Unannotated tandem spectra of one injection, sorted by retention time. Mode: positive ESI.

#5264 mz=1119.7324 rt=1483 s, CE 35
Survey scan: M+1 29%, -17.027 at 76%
TALL (over 50%): 948.520 | MEDIUM (10 to 50%): 1074.510 793.502

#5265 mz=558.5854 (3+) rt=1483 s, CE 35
TALL (over 50%): 471.651 462.351 | MEDIUM (10 to 50%): 547.001 503.449 465.669 543.961 456.575 | SHORT (up to 10%): 509.385 706.963 546.277 497.823 537.849 583.319 433.560 537.162 680.336 698.054 496.959

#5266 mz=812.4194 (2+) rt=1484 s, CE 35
TALL (over 50%): 737.370 680.625 | MEDIUM (10 to 50%): 736.763 738.000 788.844 1166.565 681.471 723.602 1165.558 794.599 802.651 789.529 667.081 666.319 1223.604 | SHORT (up to 10%): 722.785 1067.513 1066.520 728.199 1222.559 1164.553 793.891

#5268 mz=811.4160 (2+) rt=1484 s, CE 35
TALL (over 50%): 736.549 | MEDIUM (10 to 50%): 680.083 737.502 1164.542 681.022 1165.538 723.080 787.852 | SHORT (up to 10%): 666.552 665.843 1065.523 1221.541 788.471 727.701 793.140 722.334 802.098 794.131 1066.516 994.445 789.236 308.307

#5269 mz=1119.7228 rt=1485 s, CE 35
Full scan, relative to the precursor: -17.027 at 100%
TALL (over 50%): 1041.494 1029.726 | MEDIUM (10 to 50%): 1104.854

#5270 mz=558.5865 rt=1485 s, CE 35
TALL (over 50%): 471.668 462.368 | MEDIUM (10 to 50%): 503.432 547.116 456.537 546.453 | SHORT (up to 10%): 509.381 465.903 543.852 497.239 537.536 497.999 540.983 465.196

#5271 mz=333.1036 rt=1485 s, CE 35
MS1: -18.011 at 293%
TALL (over 50%): 287.026 318.020 308.008 | MEDIUM (10 to 50%): 303.870 249.852 304.965 305.918 315.278 289.216 317.032 325.665 277.034 297.060 | SHORT (up to 10%): 277.978 322.099 291.943 331.345 295.143 323.724 222.956 290.070 324.896

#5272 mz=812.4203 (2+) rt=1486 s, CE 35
TALL (over 50%): 737.617 736.927 | MEDIUM (10 to 50%): 680.671 681.367 788.855 789.528 667.023 723.225 1166.471 802.682 794.123 1165.514 | SHORT (up to 10%): 738.505 723.880 1167.525 1066.532 666.250 1223.632 679.829 682.138 728.910 1068.252

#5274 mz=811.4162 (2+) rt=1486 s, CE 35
TALL (over 50%): 736.404 737.060 680.103 | MEDIUM (10 to 50%): 788.072 1164.577 722.691 793.416 1165.563 1065.432 1221.633 801.794 665.828 681.039 666.529 | SHORT (up to 10%): 789.130 737.962 994.427 1222.666 1066.519 727.551 1166.701 995.617

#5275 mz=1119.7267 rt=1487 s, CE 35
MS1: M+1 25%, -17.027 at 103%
TALL (over 50%): 1113.137 1101.364 | MEDIUM (10 to 50%): 774.679 891.186 973.804

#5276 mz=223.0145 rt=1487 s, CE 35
TALL (over 50%): 207.079 | SHORT (up to 10%): 209.075

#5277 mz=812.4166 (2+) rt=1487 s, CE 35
TALL (over 50%): 737.588 | MEDIUM (10 to 50%): 681.073 736.874 680.246 788.893 1166.557 723.279 666.989 1165.521 794.207 802.737 | SHORT (up to 10%): 789.582 1223.592 1067.511 1164.551 728.607 738.524 666.264 1066.488 1222.633 724.017 995.442

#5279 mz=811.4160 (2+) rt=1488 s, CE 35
TALL (over 50%): 737.016 736.301 680.119 | MEDIUM (10 to 50%): 788.198 1164.535 666.056 1165.581 722.673 681.090 801.586 1065.494 1221.585 793.214 | SHORT (up to 10%): 728.065 1222.581 794.055 994.429 737.935 1066.466 723.561 667.007 789.194

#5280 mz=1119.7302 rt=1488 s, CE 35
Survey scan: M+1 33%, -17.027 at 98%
TALL (over 50%): 983.163 778.417 1105.178 796.557 | MEDIUM (10 to 50%): 1104.204 1101.898

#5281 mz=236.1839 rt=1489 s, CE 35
TALL (over 50%): 166.111 86.077 | MEDIUM (10 to 50%): 87.078 | SHORT (up to 10%): 151.091 221.117

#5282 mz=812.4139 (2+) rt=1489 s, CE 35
TALL (over 50%): 737.374 | MEDIUM (10 to 50%): 736.759 737.992 680.844 789.064 680.121 723.602 1166.588 681.472 1165.715 667.027 794.450 802.774 | SHORT (up to 10%): 1223.605 1164.709 666.158 1067.532 722.718 1066.563 1222.594 1167.620 793.803

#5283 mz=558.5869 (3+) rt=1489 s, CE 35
TALL (over 50%): 462.403 471.645 | MEDIUM (10 to 50%): 547.029 465.898 503.525 456.351 543.884 461.706 546.360 509.376 | SHORT (up to 10%): 706.758 497.722 537.429 583.264 496.920 472.417 697.958 542.966 502.772 528.879 680.485 764.045

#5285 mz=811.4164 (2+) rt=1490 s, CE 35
TALL (over 50%): 736.578 680.186 | MEDIUM (10 to 50%): 737.578 1164.522 788.067 722.646 1165.524 | SHORT (up to 10%): 666.672 793.164 1221.545 665.819 1065.527 788.970 802.178 1222.555 994.391 1066.604 727.722 794.170 681.332 723.601 801.532

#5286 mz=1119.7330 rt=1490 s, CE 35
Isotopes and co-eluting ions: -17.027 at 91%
TALL (over 50%): 618.634 1003.927 888.151 778.415

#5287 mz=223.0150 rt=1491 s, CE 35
TALL (over 50%): 207.062 | SHORT (up to 10%): 208.992

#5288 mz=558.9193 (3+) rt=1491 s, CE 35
TALL (over 50%): 471.783 462.489 | MEDIUM (10 to 50%): 546.676 503.473 465.762 471.161 461.798 509.288 | SHORT (up to 10%): 543.944 456.456 706.986 547.450 497.895 697.989 543.289 583.305 528.799 472.623 680.304 433.808

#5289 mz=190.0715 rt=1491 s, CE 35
TALL (over 50%): 169.005 175.027 | MEDIUM (10 to 50%): 177.882 149.087 145.153 | SHORT (up to 10%): 147.938 147.066 171.987 163.987 134.090 165.170

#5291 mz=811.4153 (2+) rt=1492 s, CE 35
TALL (over 50%): 736.580 | MEDIUM (10 to 50%): 680.083 1164.522 737.489 722.666 788.578 666.460 1165.556 | SHORT (up to 10%): 681.077 665.815 787.816 1221.608 1065.475 801.817 793.539 727.720 1222.539 1166.559 994.516 1066.673 667.349

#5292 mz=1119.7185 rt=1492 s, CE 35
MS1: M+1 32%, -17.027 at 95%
TALL (over 50%): 1046.051 | MEDIUM (10 to 50%): 1078.148

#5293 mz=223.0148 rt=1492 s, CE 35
TALL (over 50%): 207.031 | SHORT (up to 10%): 209.023

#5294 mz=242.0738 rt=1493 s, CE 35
TALL (over 50%): 200.968 223.033 | MEDIUM (10 to 50%): 204.029 156.988 229.887 225.031 213.155 197.983 205.949 224.051 232.924 149.184 135.012 218.870 220.186 145.048 186.062 123.151 205.132 | SHORT (up to 10%): 96.946 107.002 94.969

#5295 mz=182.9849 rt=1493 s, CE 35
TALL (over 50%): 142.136

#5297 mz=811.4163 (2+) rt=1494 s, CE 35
TALL (over 50%): 736.579 | MEDIUM (10 to 50%): 679.777 680.428 788.145 737.503 1164.588 722.703 666.078 | SHORT (up to 10%): 1165.562 681.071 1065.508 793.089 1221.610 801.882 727.635 793.841 994.470 1222.649 1166.626 1066.534 789.236

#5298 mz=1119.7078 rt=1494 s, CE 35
TALL (over 50%): 1040.147 1058.922 762.185 | MEDIUM (10 to 50%): 979.647 778.249 759.420

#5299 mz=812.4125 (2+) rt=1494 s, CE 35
TALL (over 50%): 737.173 | MEDIUM (10 to 50%): 738.114 681.018 789.034 680.152 1166.547 1165.735 723.613 | SHORT (up to 10%): 666.689 1167.498 802.741 794.177 795.025 1067.555 1164.606 729.121 1223.591 1066.478 728.241 722.745 996.476

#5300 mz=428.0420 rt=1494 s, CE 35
TALL (over 50%): 411.989 413.098 | MEDIUM (10 to 50%): 418.969 | SHORT (up to 10%): 396.927 278.196 396.007 352.090 409.357 410.227 185.169 202.830 373.276 386.363

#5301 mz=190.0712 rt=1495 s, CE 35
TALL (over 50%): 169.158 | MEDIUM (10 to 50%): 177.987 175.016 148.886 181.205 145.061 162.162 172.129 | SHORT (up to 10%): 163.084 169.799 173.123 168.021 106.061

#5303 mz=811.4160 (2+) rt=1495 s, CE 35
TALL (over 50%): 736.587 | MEDIUM (10 to 50%): 680.510 679.807 1164.558 737.570 788.567 722.706 666.099 787.883 | SHORT (up to 10%): 1165.561 1065.478 793.219 1221.555 801.669 1222.685 727.728 1066.527 1166.584 994.385 794.181 728.498

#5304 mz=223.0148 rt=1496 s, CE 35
TALL (over 50%): 207.047 | SHORT (up to 10%): 208.957

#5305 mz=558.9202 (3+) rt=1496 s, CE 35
TALL (over 50%): 462.473 471.516 | MEDIUM (10 to 50%): 472.133 546.785 503.240 465.744 547.587 509.503 504.000 456.319 | SHORT (up to 10%): 543.742 461.830 583.442 497.912 546.079 538.125 707.557 698.404 706.715 537.194 680.254 497.098

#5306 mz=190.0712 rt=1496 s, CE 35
TALL (over 50%): 169.152 | MEDIUM (10 to 50%): 174.975 177.958 149.080 172.006 144.973 | SHORT (up to 10%): 162.894 161.173 165.057 148.144 138.096 178.954 122.095

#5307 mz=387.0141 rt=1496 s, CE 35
TALL (over 50%): 371.955 354.029 351.011 368.774 | MEDIUM (10 to 50%): 355.878 370.986 353.137 367.901 355.153 350.028 338.989 339.969 | SHORT (up to 10%): 338.069 369.909 373.657 356.725

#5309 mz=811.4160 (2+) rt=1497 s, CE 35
TALL (over 50%): 736.593 | MEDIUM (10 to 50%): 680.534 679.776 737.497 1164.534 788.141 666.067 722.699 1165.567 | SHORT (up to 10%): 793.114 1221.587 801.754 793.987 1065.583 1066.581 1222.661 994.438 728.590 788.966 1166.649 727.734

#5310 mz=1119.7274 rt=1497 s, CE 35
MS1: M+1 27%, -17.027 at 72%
TALL (over 50%): 617.654 1097.678 | MEDIUM (10 to 50%): 1003.323 501.757 1089.579 504.540 1048.961

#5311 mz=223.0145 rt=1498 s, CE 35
TALL (over 50%): 207.060 | SHORT (up to 10%): 208.970

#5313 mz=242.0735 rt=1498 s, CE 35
TALL (over 50%): 201.003 224.160 | MEDIUM (10 to 50%): 184.985 204.123 215.081 206.116 223.137 95.063 224.952 198.924 233.171 213.247 212.093 156.960 113.061 | SHORT (up to 10%): 167.004 221.104 227.090 219.063 179.105 182.113 197.875

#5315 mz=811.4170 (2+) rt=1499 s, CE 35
TALL (over 50%): 736.357 737.036 | MEDIUM (10 to 50%): 679.847 680.540 1164.542 1165.527 788.621 722.651 666.111 787.889 1065.526 | SHORT (up to 10%): 793.171 1221.576 801.729 794.012 1222.577 727.648 1066.491 1166.631 737.986 667.018 723.440

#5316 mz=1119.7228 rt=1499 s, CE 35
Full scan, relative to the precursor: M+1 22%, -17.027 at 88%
TALL (over 50%): 746.716 1104.628 683.194 | MEDIUM (10 to 50%): 1101.623 859.570

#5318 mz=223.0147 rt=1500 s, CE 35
TALL (over 50%): 207.047 | SHORT (up to 10%): 208.977

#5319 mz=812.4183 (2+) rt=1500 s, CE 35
TALL (over 50%): 737.533 | MEDIUM (10 to 50%): 681.017 736.755 788.884 680.228 1166.580 723.567 1165.551 | SHORT (up to 10%): 789.640 667.082 802.837 794.070 1067.459 738.546 1223.636 666.228 1066.500 1222.722 1164.410 722.664 1065.477 1167.602

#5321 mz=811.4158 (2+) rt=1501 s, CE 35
TALL (over 50%): 736.581 | MEDIUM (10 to 50%): 680.103 737.509 722.702 1164.579 788.530 | SHORT (up to 10%): 787.806 1165.652 665.851 681.029 1065.594 1221.504 793.233 666.602 1222.631 727.832 1066.693 802.047 994.458

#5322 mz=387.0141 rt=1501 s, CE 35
TALL (over 50%): 371.868 354.005 350.976 | MEDIUM (10 to 50%): 368.899 355.980 370.915 368.015 353.011 349.967 355.057 339.046 340.027 | SHORT (up to 10%): 370.008 338.074

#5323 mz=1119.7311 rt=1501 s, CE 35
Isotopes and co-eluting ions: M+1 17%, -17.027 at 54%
TALL (over 50%): 906.557 973.356 823.545 783.091 | MEDIUM (10 to 50%): 821.119 1021.583

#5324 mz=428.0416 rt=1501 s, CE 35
TALL (over 50%): 412.061 | MEDIUM (10 to 50%): 413.025 411.410 | SHORT (up to 10%): 397.022 409.427 386.927 410.228 185.137 396.182 314.841 383.949 278.031 368.652 382.907 355.885

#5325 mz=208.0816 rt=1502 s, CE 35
TALL (over 50%): 192.041 | MEDIUM (10 to 50%): 194.067 137.997 | SHORT (up to 10%): 193.057 191.106 151.125 152.125 133.013

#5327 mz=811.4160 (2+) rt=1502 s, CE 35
TALL (over 50%): 736.607 | MEDIUM (10 to 50%): 680.523 679.806 788.137 1164.605 737.571 666.014 | SHORT (up to 10%): 1165.522 1065.498 723.067 722.354 793.158 794.087 801.677 789.107 1221.549 1222.515 728.004 994.416

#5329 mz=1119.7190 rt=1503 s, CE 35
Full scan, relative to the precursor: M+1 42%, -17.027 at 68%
TALL (over 50%): 404.075

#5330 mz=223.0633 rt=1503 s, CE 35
TALL (over 50%): 207.095 | SHORT (up to 10%): 209.028

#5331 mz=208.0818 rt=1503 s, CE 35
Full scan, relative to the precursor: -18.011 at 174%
TALL (over 50%): 191.992 | MEDIUM (10 to 50%): 193.945 | SHORT (up to 10%): 191.070 138.127 192.963

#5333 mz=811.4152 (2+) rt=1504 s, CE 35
TALL (over 50%): 736.598 | MEDIUM (10 to 50%): 680.560 679.843 788.092 1164.569 722.652 737.615 666.130 | SHORT (up to 10%): 1165.524 793.593 1065.484 1221.590 801.644 789.017 994.456 1166.549 1222.616 728.155 1066.509

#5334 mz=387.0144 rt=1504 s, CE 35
TALL (over 50%): 371.972 351.030 354.017 368.803 371.168 | MEDIUM (10 to 50%): 355.939 353.013 349.996 367.763 355.083 338.986 340.032 370.357 | SHORT (up to 10%): 337.970 372.963

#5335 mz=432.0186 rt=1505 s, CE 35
TALL (over 50%): 415.052 415.981 400.144 399.038 | MEDIUM (10 to 50%): 414.124 413.055 | SHORT (up to 10%): 385.276 396.194

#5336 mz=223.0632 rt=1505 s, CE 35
TALL (over 50%): 207.020 | SHORT (up to 10%): 208.960

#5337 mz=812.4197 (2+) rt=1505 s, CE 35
TALL (over 50%): 737.560 | MEDIUM (10 to 50%): 736.821 680.890 789.062 680.247 1166.575 681.522 1165.604 794.185 723.429 | SHORT (up to 10%): 667.068 738.576 1223.625 802.945 1167.535 1067.436 666.177 724.165 728.763 1164.577 1066.448 1222.617

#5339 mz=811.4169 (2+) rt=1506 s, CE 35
TALL (over 50%): 736.325 737.064 | MEDIUM (10 to 50%): 679.886 680.547 788.125 1164.513 666.097 722.668 793.197 1165.542 1065.493 1221.590 | SHORT (up to 10%): 801.668 1222.682 1066.507 728.121 994.414 1166.631 794.168 308.273 788.972 995.471

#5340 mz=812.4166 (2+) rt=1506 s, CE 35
TALL (over 50%): 737.513 | MEDIUM (10 to 50%): 681.067 736.709 789.168 680.242 723.608 1166.564 667.017 | SHORT (up to 10%): 794.210 1165.651 802.755 738.363 1167.539 1223.597 1067.499 1066.647 795.007 681.971 1224.672 1164.815 666.165 722.804

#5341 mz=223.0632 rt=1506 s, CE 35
TALL (over 50%): 207.083 | SHORT (up to 10%): 208.998

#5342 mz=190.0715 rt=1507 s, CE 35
TALL (over 50%): 149.075 | MEDIUM (10 to 50%): 168.904 145.032 | SHORT (up to 10%): 174.969 178.187

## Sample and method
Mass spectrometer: LTQ-FT (Thermo Fisher Scientific)
Sample: blank injection
Dataset: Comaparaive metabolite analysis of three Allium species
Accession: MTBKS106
